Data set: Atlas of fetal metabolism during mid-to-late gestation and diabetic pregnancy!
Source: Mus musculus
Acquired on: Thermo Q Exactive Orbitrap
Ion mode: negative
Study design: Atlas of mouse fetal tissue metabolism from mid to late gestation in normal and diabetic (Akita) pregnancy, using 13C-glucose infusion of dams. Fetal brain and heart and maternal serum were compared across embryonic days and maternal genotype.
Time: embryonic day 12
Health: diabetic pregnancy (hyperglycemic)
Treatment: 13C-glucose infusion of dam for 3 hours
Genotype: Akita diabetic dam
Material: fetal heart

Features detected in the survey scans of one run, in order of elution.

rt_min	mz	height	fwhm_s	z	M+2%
21.45	184.951	3.2e4	79	-	-
21.45	306.896	2.8e4	161	-	-
21.45	232.948	2.3e4	144	-	-
21.45	312.900	1.7e4	171	-	-
21.45	166.060	1.4e4	52	-	-
21.45	258.890	1.4e4	154	-	-
21.45	358.836	1.1e4	141	-	-
21.45	366.874	9.5e3	138	-	-
21.45	195.950	9.2e3	151	-	-
21.50	300.915	2.5e4	165	-	-
21.50	184.985	2.0e4	38	-	-
21.50	166.030	1.1e4	141	-	-
21.62	264.159	1.1e4	155	-	-
21.67	294.910	3.8e4	174	-	-
21.67	182.944	2.9e4	65	-	-
21.67	254.930	2.6e4	151	-	-
21.67	296.881	2.3e4	179	-	-
21.67	234.956	1.8e4	151	-	-
21.67	276.925	1.2e4	175	-	-
21.67	366.046	1.1e4	168	-	-
21.73	120.971	1.7e5	267	-	-
21.73	194.951	1.5e5	171	-	-
21.73	154.958	5.5e4	178	-	-
21.73	288.069	3.5e4	171	-	-
21.73	208.952	1.9e4	155	-	-
21.73	255.917	1.5e4	171	-	-
21.73	166.060	1.4e4	20	-	-
21.73	91.029	1.2e4	96	-	-
21.73	231.914	1.0e4	155	-	-
21.79	250.946	1.6e5	178	-	-
21.79	254.918	1.2e5	178	-	-
21.79	134.959	4.7e4	175	-	-
21.79	251.946	2.1e4	181	-	-
21.79	96.996	9.6e3	58	-	-
21.85	172.969	2.2e5	175	-	-
21.85	168.960	5.9e4	158	-	-
21.85	192.918	2.3e4	158	-	-
21.85	252.942	1.7e4	171	-	-
21.90	75.007	2.3e5	51	-	-
21.90	182.930	5.8e4	72	-	-
